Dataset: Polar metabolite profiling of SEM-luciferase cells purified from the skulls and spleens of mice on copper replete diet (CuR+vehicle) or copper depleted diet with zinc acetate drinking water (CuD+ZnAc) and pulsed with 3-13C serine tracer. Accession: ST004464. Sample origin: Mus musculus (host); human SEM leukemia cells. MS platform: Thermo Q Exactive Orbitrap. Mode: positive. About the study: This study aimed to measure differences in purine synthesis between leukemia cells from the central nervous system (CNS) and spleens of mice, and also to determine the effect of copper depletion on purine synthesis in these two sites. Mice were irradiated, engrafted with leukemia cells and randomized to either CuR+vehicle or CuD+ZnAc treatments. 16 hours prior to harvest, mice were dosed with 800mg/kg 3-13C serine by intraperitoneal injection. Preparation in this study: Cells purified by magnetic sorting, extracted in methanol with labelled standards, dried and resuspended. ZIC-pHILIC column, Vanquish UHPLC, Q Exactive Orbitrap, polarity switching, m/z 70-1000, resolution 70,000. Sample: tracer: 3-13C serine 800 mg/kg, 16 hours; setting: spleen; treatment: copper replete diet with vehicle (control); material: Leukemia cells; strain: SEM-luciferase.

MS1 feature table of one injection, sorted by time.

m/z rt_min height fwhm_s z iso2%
355.324 4.94 9.4e4 11 - -
119.083 4.96 8.9e5 7 - -
188.061 4.96 2.3e5 20 - -
413.955 4.96 2.1e5 22 - -
601.035 4.96 1.9e5 17 - -
198.104 4.96 1.9e5 17 - -
215.128 4.96 1.7e5 18 - -
166.107 4.96 1.6e5 11 - -
846.413 4.96 1.6e5 52 - -
438.196 4.96 1.3e5 16 - -
433.306 4.96 1.1e5 14 - -
207.101 4.98 2.0e5 8 - -
117.057 4.98 1.9e5 20 - -
157.071 4.98 1.6e5 20 - -
283.181 4.98 1.4e5 56 - -
285.197 4.98 1.3e5 9 - -
112.095 4.98 1.3e5 25 - -
139.050 4.98 1.0e5 10 - -
262.157 4.98 9.8e4 10 - -
109.063 5.00 6.4e5 23 - -
814.432 5.00 3.3e5 33 - -
571.994 5.00 1.8e5 34 - -
158.083 5.00 1.7e5 13 - -
205.105 5.02 1.7e5 14 - -
175.147 5.02 1.6e5 43 - -
130.065 5.02 1.6e5 22 - -
256.221 5.02 1.4e5 50 - -
483.379 5.02 1.3e5 73 - -
297.231 5.02 1.2e5 16 - -
310.299 5.02 1.2e5 7 - -
188.077 5.02 1.2e5 10 - -
107.065 5.02 9.8e4 7 - -
144.138 5.02 9.8e4 8 - -
158.067 5.04 7.6e5 23 - -
155.068 5.04 7.0e5 22 - -
140.044 5.04 2.5e5 20 - -
151.057 5.04 2.5e5 11 - -
147.063 5.04 1.8e5 18 - -
150.064 5.04 1.7e5 18 - -
207.102 5.04 1.7e5 12 - -
115.054 5.04 1.5e5 10 - -
708.480 5.04 1.4e5 43 - -
168.157 5.04 1.2e5 16 - -
421.313 5.04 1.2e5 23 - -
772.589 5.04 1.1e5 23 - -
283.069 5.04 1.1e5 24 - -
190.107 5.04 8.6e4 48 - -
237.192 5.06 5.7e5 82 - -
166.053 5.06 1.8e5 24 - -
190.077 5.06 1.6e5 12 - -
120.101 5.06 1.2e5 6 - -
185.164 5.06 1.1e5 13 - -
332.317 5.06 1.0e5 36 - -
221.089 5.06 8.4e4 7 - -
215.136 5.07 1.7e5 90 - -
410.919 5.07 1.3e5 17 - -
213.158 5.07 1.1e5 18 - -
73.076 5.09 4.5e5 14 - -
121.068 5.09 1.8e5 35 - -
118.122 5.09 1.5e5 23 - -
745.560 5.09 1.3e5 16 - -
709.459 5.09 1.3e5 16 - -
116.143 5.09 1.3e5 10 - -
338.144 5.09 1.1e5 7 - -
445.152 5.09 1.1e5 18 - -
301.037 5.09 9.7e4 5 - -
203.102 5.11 2.8e5 22 - -
156.079 5.11 1.0e5 15 - -
187.180 5.13 9.9e4 12 - -
191.142 5.13 9.6e4 22 - -
774.568 5.13 9.3e4 6 - -
138.054 5.15 4.9e5 25 - -
219.054 5.15 1.2e5 74 - -
211.179 5.15 1.2e5 10 - -
184.073 5.15 1.2e5 27 - -
221.110 5.15 9.1e4 10 - -
204.085 5.17 5.5e5 28 - -
204.132 5.17 3.1e5 17 - -
185.091 5.17 2.6e5 28 - -
403.097 5.17 2.4e5 68 - -
797.593 5.17 1.5e5 32 - -
439.357 5.17 1.3e5 30 - -
362.141 5.17 1.3e5 40 - -
126.066 5.17 1.2e5 16 - -
240.191 5.17 1.1e5 10 - -
250.982 5.17 1.0e5 8 - -
571.427 5.17 9.4e4 17 - -
305.145 5.17 8.9e4 15 - -
210.183 5.17 8.5e4 5 - -
831.879 5.17 8.3e4 12 - -
157.169 5.19 5.4e5 38 - -
180.101 5.19 1.3e5 69 - -
129.065 5.19 8.8e4 8 - -
122.071 5.21 2.7e5 7 - -
137.082 5.21 2.5e5 16 - -
136.086 5.21 2.4e5 16 - -
154.097 5.21 2.2e5 14 - -
151.096 5.21 2.1e5 30 - -
163.097 5.21 1.7e5 13 - -
166.097 5.21 1.7e5 17 - -
309.053 5.21 1.6e5 16 - -
175.097 5.21 1.4e5 9 - -
149.082 5.21 1.3e5 10 - -
189.086 5.21 1.0e5 15 - -
155.081 5.21 1.0e5 10 - -
207.122 5.21 9.6e4 7 - -
165.113 5.23 1.4e5 20 - -
89.115 5.25 9.7e4 5 - -
814.657 5.25 8.7e4 18 - -
186.075 5.27 2.8e5 39 - -
244.087 5.27 2.7e5 20 - -
204.111 5.27 1.4e5 27 - -
766.501 5.27 1.3e5 39 - -
516.005 5.27 1.2e5 25 - -
835.573 5.27 1.1e5 7 - -
187.107 5.27 1.1e5 39 - -
413.119 5.29 1.1e5 32 - -
371.210 5.29 9.1e4 17 - -
124.039 5.29 8.3e4 7 - -
420.296 5.30 1.3e5 13 - -
244.074 5.30 8.8e4 14 - -
234.072 5.30 8.2e4 15 - -
528.369 5.32 1.6e5 16 - -
792.574 5.32 1.4e5 20 - -
445.310 5.32 1.2e5 39 - -
421.313 5.32 1.0e5 38 - -
476.277 5.32 1.0e5 9 - -
167.081 5.32 9.9e4 9 - -
343.279 5.32 8.6e4 7 - -
350.141 5.34 1.1e5 17 - -
398.956 5.34 1.0e5 40 - -
224.110 5.36 2.6e5 25 - -
203.137 5.36 1.9e5 24 - -
294.072 5.36 1.7e5 13 - -
556.409 5.36 1.4e5 57 - -
192.086 5.36 1.4e5 13 - -
282.123 5.36 9.1e4 38 - -
384.291 5.36 8.2e4 8 - -
158.117 5.38 1.9e5 36 - -
428.059 5.40 4.5e5 23 - -
143.081 5.40 2.1e5 32 - -
276.062 5.40 1.8e5 13 - -
275.066 5.40 1.6e5 36 - -
126.054 5.40 1.0e5 32 - -
419.091 5.40 1.0e5 51 - -
234.144 5.40 9.4e4 42 - -
134.081 5.42 1.4e5 21 - -
193.001 5.42 1.1e5 17 - -
198.087 5.42 9.9e4 25 - -
130.153 5.44 1.2e5 8 - -
753.488 5.44 9.5e4 8 - -
219.094 5.46 3.7e5 65 - -
90.055 5.46 1.5e5 50 - -
159.076 5.46 1.3e5 35 - -
188.127 5.46 1.1e5 44 - -
72.044 5.46 1.1e5 33 - -
233.061 5.46 9.7e4 14 - -
410.051 5.48 8.3e5 14 - -
210.059 5.48 3.3e5 18 - -
179.125 5.48 2.6e5 46 - -
750.375 5.48 2.1e5 63 1 51
118.122 5.48 1.5e5 13 - -
156.029 5.48 1.4e5 32 - -
326.994 5.48 1.3e5 22 - -
124.039 5.48 1.2e5 15 - -
232.077 5.48 1.0e5 18 - -
199.143 5.48 1.0e5 31 - -
548.194 5.48 9.9e4 9 - -
174.039 5.50 4.1e5 23 - -
166.070 5.50 1.9e5 31 - -
146.044 5.50 1.8e5 23 - -
74.023 5.50 1.6e5 21 - -
196.096 5.50 1.4e5 50 - -
421.938 5.50 8.9e4 8 - -
163.147 5.50 8.4e4 9 - -
240.191 5.52 9.1e4 18 - -
104.070 5.54 1.2e6 22 - -
84.080 5.56 2.4e5 17 - -
120.092 5.56 9.6e4 15 - -
448.951 5.56 8.9e4 7 - -
452.903 5.57 1.6e5 25 - -
171.089 5.57 1.1e5 21 - -
285.049 5.57 9.7e4 13 - -
156.101 5.57 9.4e4 37 - -
473.980 5.57 9.0e4 21 - -
167.081 5.57 8.4e4 8 - -
422.361 5.57 8.2e4 12 - -
152.056 5.59 3.9e5 18 - -
709.459 5.59 9.3e4 36 - -
383.074 5.61 6.1e5 22 - -
119.083 5.61 1.9e5 82 - -
116.143 5.61 1.2e5 33 - -
164.106 5.61 8.6e4 5 - -
182.190 5.63 5.1e5 43 - -
125.090 5.63 1.1e5 30 - -
136.042 5.65 1.6e5 42 - -
160.133 5.67 4.5e5 28 - -
282.111 5.67 1.7e5 17 - -
846.876 5.67 1.2e5 24 - -
797.593 5.67 8.9e4 6 - -
